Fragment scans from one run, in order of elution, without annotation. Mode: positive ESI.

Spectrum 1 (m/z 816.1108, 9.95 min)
[
184.0729 5.58
493.4236 10.03
494.4254 19.41
495.4375 18.25
496.4415 30.59
519.4351 16.63
520.4412 29.54
521.4531 5.59
522.4567 11.07
547.4698 8.05
548.4708 21.28
549.4813 2.98
550.4847 6.96
575.5000 11.40
576.5012 33.96
577.5151 3.62
578.5177 6.35
603.5341 2.29
604.5341 7.28
754.6841 2.81
776.6774 2.21
793.7057 100.00
]

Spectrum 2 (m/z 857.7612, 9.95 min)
[
184.0729 5.96
261.2203 6.81
337.2742 11.65
557.4525 8.48
559.4694 100.00
560.4738 41.52
561.4844 75.21
562.4880 34.58
571.4713 8.09
575.4987 14.23
576.5053 10.77
583.4733 6.28
585.4852 10.57
597.4834 53.14
598.4881 24.20
599.4998 72.60
600.5057 33.54
601.5163 6.16
793.7068 37.78
821.6949 5.86
839.7070 36.89
840.7071 37.04
]

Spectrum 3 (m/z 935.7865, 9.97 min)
[
59.0632 11.71
573.4811 2.71
574.4895 4.46
596.4689 2.13
597.4855 5.54
598.4857 12.09
599.4978 5.13
600.5030 8.73
624.4983 1.98
850.6947 3.13
878.7238 11.11
895.7515 40.41
902.7170 91.80
902.8062 57.03
935.7748 100.00
]

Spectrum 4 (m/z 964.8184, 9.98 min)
[
88.1131 17.05
575.5017 4.77
597.4816 2.57
598.4886 4.11
599.5029 1.95
600.5037 3.20
653.5461 3.32
850.6937 4.09
878.7322 4.78
895.7536 16.10
902.7162 40.50
902.8038 24.78
935.7749 96.44
964.8231 100.00
]

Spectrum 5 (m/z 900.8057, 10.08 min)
[
263.2360 3.13
337.2724 2.36
597.4839 21.11
599.4999 100.00
600.4980 4.04
601.5121 32.24
602.5096 9.05
603.5137 7.87
861.7254 2.52
879.7363 16.48
883.7471 8.53
896.7629 5.04
]

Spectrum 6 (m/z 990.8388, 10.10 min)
[
88.1131 5.78
629.5463 2.36
925.7183 19.76
925.7921 9.23
940.8239 100.00
990.8398 36.87
]

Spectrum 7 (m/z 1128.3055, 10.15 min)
[
239.0927 2.59
295.1014 1.14
299.0596 3.27
355.0674 8.60
359.0263 1.47
369.1192 1.05
429.0856 10.27
503.1046 3.24
577.1210 1.07
623.5010 1.72
625.5135 5.00
649.5141 2.92
901.7139 1.39
937.7781 0.94
953.7474 1.47
954.8455 1.17
961.7907 2.11
966.8397 19.07
970.7780 38.45
1111.2786 2.09
1128.3075 100.00
]

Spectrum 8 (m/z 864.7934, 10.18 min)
[
88.1134 11.14
551.4963 2.45
559.4684 10.61
561.4838 32.06
563.4990 12.27
573.4823 6.54
575.4963 3.20
577.5166 8.72
585.4858 6.27
587.4988 4.19
599.4988 21.98
601.5146 13.57
840.8096 2.12
841.7187 11.89
858.7469 100.00
864.7889 41.06
]

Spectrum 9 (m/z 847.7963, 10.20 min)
[
263.2352 5.94
264.2383 2.81
313.2716 2.30
547.4664 51.22
548.4692 73.05
549.4805 73.73
550.4837 100.00
551.4957 3.63
552.5040 6.18
573.4816 58.11
574.4843 91.21
575.4965 52.10
576.4992 78.76
577.5124 3.28
578.5167 5.77
601.5132 42.99
602.5159 80.86
604.5310 5.20
812.7122 7.34
825.6839 4.27
830.7228 41.58
845.0345 7.49
]

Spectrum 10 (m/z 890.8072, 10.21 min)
[
88.1130 23.63
547.4671 2.78
548.4709 5.09
549.4842 4.39
550.4869 10.14
561.4840 2.54
562.4861 4.93
563.4961 3.39
564.5011 5.60
573.4834 3.84
574.4881 6.77
575.4977 6.57
576.5014 8.96
577.5134 10.22
579.5303 10.04
601.5144 4.27
602.5170 10.22
603.5295 6.48
844.7347 1.96
861.7590 60.16
873.7429 2.72
890.8049 100.00
]

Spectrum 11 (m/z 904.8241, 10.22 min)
[
88.1123 2.89
102.1279 12.24
549.4830 2.21
550.4868 3.28
574.4851 2.83
575.4979 5.95
576.5024 3.20
577.5134 11.74
579.5286 12.78
602.5194 3.98
603.5282 7.45
861.7577 27.29
873.7411 4.45
890.7228 8.69
890.8063 100.00
904.8198 45.41
]

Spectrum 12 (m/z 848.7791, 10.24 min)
[
547.4667 11.49
548.4709 35.10
549.4783 66.24
550.4865 63.44
551.4907 73.76
552.5014 15.31
553.5046 15.15
573.4816 15.74
574.4863 61.11
575.4919 100.00
576.5012 41.84
577.5057 55.95
578.5157 4.25
579.5195 5.11
601.5134 5.66
602.5165 25.85
603.5213 39.62
605.5337 3.36
813.7150 5.80
831.7271 27.42
846.0322 4.81
]

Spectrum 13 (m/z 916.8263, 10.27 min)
[
88.1129 18.66
573.4832 1.21
575.4977 6.63
577.5125 1.08
587.4931 0.81
588.5009 1.29
589.5117 1.49
590.5155 2.68
599.4988 4.87
600.5051 1.22
601.5132 3.34
602.5166 1.38
603.5294 3.92
605.5443 13.77
786.5898 0.79
855.7378 0.60
869.8354 0.92
870.7542 1.37
887.7747 29.42
899.7572 3.07
916.8206 100.00
]

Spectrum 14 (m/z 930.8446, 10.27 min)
[
88.1126 4.07
102.1280 15.99
601.5132 2.46
603.5290 4.22
605.5450 13.48
887.7758 8.36
899.7609 3.25
916.8206 100.00
930.8374 66.70
]

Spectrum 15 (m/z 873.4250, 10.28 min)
[
261.2209 6.42
263.2361 6.17
313.2728 4.90
337.2720 2.70
339.2882 3.24
549.4833 3.68
573.4836 45.43
574.4865 51.25
575.4969 100.00
576.5002 97.01
577.5138 39.26
578.5174 45.32
599.4979 82.57
600.5013 89.65
601.5153 23.96
602.5168 36.19
604.5333 3.01
808.7321 7.00
838.7302 12.05
855.7376 10.18
856.7382 87.44
870.9691 6.59
]

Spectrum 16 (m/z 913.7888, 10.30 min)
[
59.0628 9.10
263.2359 3.05
265.2508 2.70
337.2730 2.04
339.2877 2.75
575.4977 8.77
577.5123 2.03
597.4804 2.32
599.4986 76.37
601.5138 100.00
603.5297 22.71
625.5121 8.53
627.5289 2.04
863.7395 3.00
881.7520 13.35
898.7767 3.00
913.7897 87.16
]

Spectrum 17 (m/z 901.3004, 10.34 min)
[
535.4665 11.88
537.4827 17.77
561.4824 21.36
563.4980 8.46
575.4966 19.74
577.5104 16.60
578.5156 7.27
596.8511 26.77
597.8574 13.64
599.4955 14.34
600.5009 42.57
601.5090 99.27
602.5158 100.00
603.5225 97.00
604.5280 52.00
605.5352 17.26
612.8789 13.98
627.5201 10.32
834.7468 65.91
883.7567 32.02
884.7609 33.98
901.3110 62.36
]

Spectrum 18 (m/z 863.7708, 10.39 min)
[
59.0626 4.98
561.4831 27.17
563.4981 40.33
564.5021 9.80
565.5098 6.40
566.5125 3.79
573.4830 3.84
575.4987 15.81
576.5026 2.96
577.5107 4.06
578.5154 2.32
587.4995 16.32
589.5123 7.91
590.5165 4.24
601.5145 22.36
603.5283 8.21
604.5292 3.88
842.8253 1.92
843.7348 4.93
860.7633 93.36
863.7746 100.00
]

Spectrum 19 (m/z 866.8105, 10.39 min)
[
88.1129 5.33
561.4850 3.88
563.5000 11.74
564.5013 10.66
565.5067 4.33
566.5150 4.24
575.4968 4.10
576.5023 3.63
577.5109 3.55
578.5150 2.55
587.5021 2.84
589.5111 3.78
590.5142 4.91
601.5172 4.66
603.5240 4.19
604.5280 3.81
860.7648 24.21
863.7735 100.00
866.8063 20.50
]

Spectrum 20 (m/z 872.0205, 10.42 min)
[
239.2353 2.31
548.4695 2.43
549.4835 20.04
550.4867 34.84
551.4982 23.97
552.5029 44.63
575.4990 46.90
576.5028 100.00
577.5148 11.42
578.5173 23.03
603.5320 4.85
604.5333 11.40
849.7664 7.66
]

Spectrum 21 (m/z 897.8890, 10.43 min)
[
265.2531 2.25
527.4871 2.11
552.5032 2.09
575.4996 92.63
575.5676 2.20
577.5146 84.57
590.5189 4.24
591.5158 5.78
592.5251 4.44
599.5062 2.13
601.5134 100.00
602.5057 2.88
603.5270 12.12
857.7581 3.52
872.7552 2.11
889.7835 58.50
892.7525 9.35
892.8262 57.57
]

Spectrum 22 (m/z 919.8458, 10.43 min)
[
88.1129 13.49
575.4980 22.46
577.5139 22.75
601.5129 25.83
603.5294 2.89
612.8824 2.29
613.8874 42.24
614.8915 100.00
615.8940 41.26
889.7894 15.95
892.7399 2.42
892.8232 16.02
897.7130 8.70
897.7619 6.08
898.7709 4.03
919.8439 60.01
]

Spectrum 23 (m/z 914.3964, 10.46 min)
[
369.3506 30.83
601.5135 2.11
608.8547 7.60
609.8640 88.21
610.8705 100.00
611.8765 71.53
612.8821 37.89
613.8876 15.01
614.8890 2.07
688.5972 10.79
]

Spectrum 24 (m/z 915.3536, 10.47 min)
[
609.8630 12.91
610.8696 92.53
611.8763 100.00
612.8822 57.12
613.8876 19.35
614.8911 2.56
]

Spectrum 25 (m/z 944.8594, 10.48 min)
[
88.1139 17.63
609.8598 0.59
610.8689 6.60
611.8759 7.23
612.8808 4.45
613.8880 1.59
915.3273 11.87
941.8235 0.74
944.8561 100.00
]

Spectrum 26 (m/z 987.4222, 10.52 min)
[
88.1128 11.13
599.4990 2.77
601.5144 16.64
603.5302 12.94
905.7483 5.02
984.8868 100.00
985.4029 5.35
987.4156 83.84
]

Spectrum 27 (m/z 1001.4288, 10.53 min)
[
102.1282 6.90
601.5110 5.80
603.5312 4.72
905.7491 7.23
984.8837 55.76
985.4017 3.15
987.4167 100.00
987.7620 2.91
987.9202 3.77
1001.4325 34.11
]

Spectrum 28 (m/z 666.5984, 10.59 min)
[
147.1161 4.09
161.1312 4.63
175.1464 2.35
215.1783 2.07
243.2101 2.12
369.3502 100.00
370.3535 21.92
371.3569 16.03
666.6083 15.75
]

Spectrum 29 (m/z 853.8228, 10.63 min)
[
523.4684 9.16
551.5004 100.00
552.5023 10.31
553.5068 17.09
554.5083 11.21
577.5156 7.46
578.5184 14.11
579.5244 38.34
580.5252 25.12
824.7647 53.37
]

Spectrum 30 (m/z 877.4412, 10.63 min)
[
265.2521 4.90
575.4997 10.90
576.5037 11.56
577.5125 100.00
578.5167 62.99
579.5293 10.07
580.0906 2.42
580.5319 8.46
603.5281 85.89
604.5327 59.13
605.5484 2.56
606.5466 3.04
860.7725 9.22
874.9900 3.64
]

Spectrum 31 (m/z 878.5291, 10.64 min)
[
265.2516 2.10
575.5004 2.18
576.5038 6.14
577.5140 50.63
578.5170 100.00
579.5207 62.60
580.5336 5.19
581.5376 4.03
603.5314 23.79
604.5336 69.92
605.5371 47.73
861.7767 5.45
875.9803 2.43
]

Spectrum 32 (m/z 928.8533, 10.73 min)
[
289.2501 3.23
339.2874 3.06
575.4995 2.99
577.5140 7.44
599.4993 10.90
601.5154 49.93
603.5310 79.43
605.5455 43.02
606.5491 4.66
607.5521 4.97
627.5298 39.61
629.5464 100.00
631.5617 51.24
655.5613 10.08
893.7892 4.33
902.8129 9.02
911.7988 34.90
925.8501 3.66
]

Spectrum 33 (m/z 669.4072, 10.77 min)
[
135.1166 3.57
147.1158 7.67
149.1310 3.06
161.1316 7.21
175.1474 4.09
189.1628 2.61
203.1785 2.83
215.1782 3.67
219.2095 2.30
229.1936 2.33
233.2249 3.18
243.2088 4.93
245.2213 2.23
247.2404 2.61
257.2249 3.09
259.2409 4.98
273.2561 2.32
287.2719 4.23
369.3502 100.00
370.3536 66.94
371.3573 81.01
372.3604 32.81
]

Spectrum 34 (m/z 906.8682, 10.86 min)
[
577.5152 8.19
578.5194 6.26
579.5222 6.14
603.5315 17.93
604.5352 61.69
605.5402 89.25
606.5496 95.50
607.5530 100.00
608.5677 4.24
609.5683 4.49
632.5659 6.75
633.5723 13.34
883.7654 10.17
889.8060 7.22
903.9271 3.73
]

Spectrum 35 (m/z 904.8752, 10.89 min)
[
265.2517 4.47
339.2876 2.13
341.3035 2.46
575.4996 8.33
577.5148 20.08
579.5292 2.01
601.6006 2.21
603.5286 85.60
605.1348 2.46
605.5434 100.00
606.5806 3.69
606.9514 2.02
607.1541 5.94
607.5587 33.54
631.5615 28.66
887.7994 11.88
901.9257 5.74
]

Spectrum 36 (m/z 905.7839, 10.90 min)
[
265.2518 2.38
575.4998 2.47
576.5033 4.08
577.5150 5.93
578.5188 9.49
603.5300 68.34
604.5336 91.53
605.5449 89.08
606.5479 100.00
607.5636 12.65
608.5646 21.63
631.5621 7.67
632.5662 16.24
888.8032 8.15
902.9261 4.28
]

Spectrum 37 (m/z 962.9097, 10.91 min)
[
102.1283 8.98
603.5290 2.56
604.5316 4.44
605.5468 3.59
606.5479 6.38
905.8268 3.15
948.7557 3.02
948.8850 100.00
962.9011 46.34
]

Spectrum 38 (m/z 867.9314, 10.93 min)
[
253.2521 3.86
578.6806 3.61
579.5280 100.00
580.5323 82.57
581.5404 5.35
581.7515 2.05
581.9069 2.74
581.9407 2.97
582.1071 6.56
582.2946 5.73
582.4784 3.84
865.0357 4.08
]

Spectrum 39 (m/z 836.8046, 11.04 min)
[
537.5200 52.05
551.4989 5.66
563.5353 100.00
565.5503 4.35
577.5145 14.44
591.5659 3.17
819.7731 12.99
836.7973 57.13
]

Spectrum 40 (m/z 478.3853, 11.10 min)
[
88.1135 100.00
149.0226 15.59
165.0908 4.17
167.0319 3.00
279.1574 2.25
369.3501 12.24
371.3571 3.99
391.2833 5.91
429.3694 12.32
478.3880 12.76
]

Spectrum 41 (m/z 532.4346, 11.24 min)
[
55.0195 3.69
135.1196 3.98
139.0780 4.04
143.0164 21.12
147.1142 6.84
149.0228 8.78
177.0423 6.43
195.0537 3.94
203.1277 3.45
219.0588 5.07
237.0689 10.46
237.0973 5.76
279.0954 13.12
289.2861 4.45
301.1418 8.64
307.2939 3.53
329.2146 15.76
397.3775 29.30
413.2635 100.00
427.3677 5.83
445.3626 25.81
515.4066 23.06
]

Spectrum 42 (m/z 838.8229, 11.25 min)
[
184.0730 38.67
329.2158 3.55
369.3505 70.12
397.3833 9.12
413.2626 24.61
515.4066 9.63
532.4366 4.39
537.5231 5.71
551.5041 2.00
565.5516 15.86
656.6298 6.82
760.2056 2.20
760.5756 100.00
760.6290 4.20
821.8000 2.29
838.8310 5.09
]

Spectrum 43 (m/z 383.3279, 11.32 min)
[
57.0719 15.61
81.0710 3.72
95.0972 8.06
365.3409 31.59
383.3239 100.00
]

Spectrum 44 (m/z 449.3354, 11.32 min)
[
59.0620 16.36
149.0225 100.00
167.0330 16.10
191.0688 9.78
209.0808 8.76
279.1586 8.76
383.3228 6.18
391.2803 26.88
436.3339 4.39
]

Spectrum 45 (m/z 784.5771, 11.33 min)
[
149.0233 10.43
167.0333 4.74
184.0718 30.44
209.0785 5.90
279.1573 5.88
363.1699 5.92
383.3263 7.29
383.3899 3.24
391.2804 31.35
391.2986 7.20
419.2278 6.78
419.2516 4.24
436.3430 3.46
449.3363 5.27
475.2973 12.96
478.3872 100.00
492.4008 52.49
784.5785 97.75
]

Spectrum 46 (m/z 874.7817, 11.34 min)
[
184.0724 40.04
391.2829 5.80
478.3855 19.54
492.3998 12.26
575.5004 11.07
577.5162 10.27
601.5147 10.55
784.5815 34.42
786.5945 100.00
874.7794 46.17
]

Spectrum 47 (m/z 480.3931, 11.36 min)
[
88.1135 100.00
89.1153 29.86
89.1318 3.54
480.3927 29.64
]

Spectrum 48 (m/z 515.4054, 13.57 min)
[
55.0190 1.77
88.1135 2.79
89.1171 2.25
125.1064 7.65
143.0158 49.12
161.0270 7.18
178.9605 6.37
260.9623 8.17
329.2128 42.65
342.9658 14.88
413.2690 1.21
414.2650 10.90
437.2186 10.58
455.2015 3.81
455.2214 15.87
498.4552 6.65
515.4128 100.00
]

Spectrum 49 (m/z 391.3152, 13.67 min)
[
71.0870 2.47
149.0233 100.00
167.0335 11.59
279.1577 5.89
]

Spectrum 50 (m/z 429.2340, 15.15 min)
[
59.0631 1.33
88.1121 1.48
102.1296 1.59
128.9521 0.72
165.0908 12.98
178.9622 0.84
327.1891 1.71
383.3296 23.47
384.3354 2.47
429.2368 100.00
]

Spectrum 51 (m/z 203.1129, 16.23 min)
[
60.0471 28.05
60.0826 5.43
101.0095 9.39
102.0907 9.44
102.1296 18.88
119.0196 38.21
123.0801 2.59
137.0303 25.98
143.0317 2.79
161.0648 60.74
161.0861 5.93
161.0976 8.89
179.0376 17.19
179.0537 3.12
179.0752 100.00
203.1116 71.53
]

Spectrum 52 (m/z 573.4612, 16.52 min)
[
59.0628 53.66
415.2758 4.82
573.4633 100.00
]

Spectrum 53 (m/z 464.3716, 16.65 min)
[
74.0982 62.35
88.1118 8.92
149.0224 15.23
167.0332 4.91
171.1352 14.20
361.0260 2.06
447.1193 6.88
447.3419 10.33
464.3718 100.00
]

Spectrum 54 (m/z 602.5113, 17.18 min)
[
88.1129 22.62
212.1166 31.96
427.2954 0.81
483.3638 3.88
602.5121 100.00
]

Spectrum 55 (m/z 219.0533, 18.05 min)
[
56.9663 41.36
71.9542 12.74
98.9749 96.58
116.9853 47.75
118.0864 4.08
119.0874 4.10
121.1050 5.51
134.9960 53.86
140.0026 14.82
153.0047 5.42
158.0113 49.19
159.0345 15.41
176.0201 25.34
177.0053 35.42
177.0411 100.00
177.1346 5.83
181.0237 11.80
195.0159 86.57
195.0534 78.71
200.0597 17.27
203.1438 3.57
209.0723 9.06
]

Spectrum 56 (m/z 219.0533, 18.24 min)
[
54.9892 3.54
56.9674 15.82
71.9529 6.94
98.9753 68.16
116.9860 35.77
134.9959 28.91
153.0065 4.85
158.9970 4.30
159.0307 15.91
177.0057 26.29
177.0429 100.00
177.0749 2.04
191.0583 2.36
195.0165 74.95
195.0527 95.46
195.0755 2.38
200.0587 6.75
203.1442 3.40
217.0380 2.01
219.0556 6.56
]

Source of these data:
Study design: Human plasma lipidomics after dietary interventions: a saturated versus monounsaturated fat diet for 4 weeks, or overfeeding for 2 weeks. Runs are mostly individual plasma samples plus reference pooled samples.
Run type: pooled QC
Study: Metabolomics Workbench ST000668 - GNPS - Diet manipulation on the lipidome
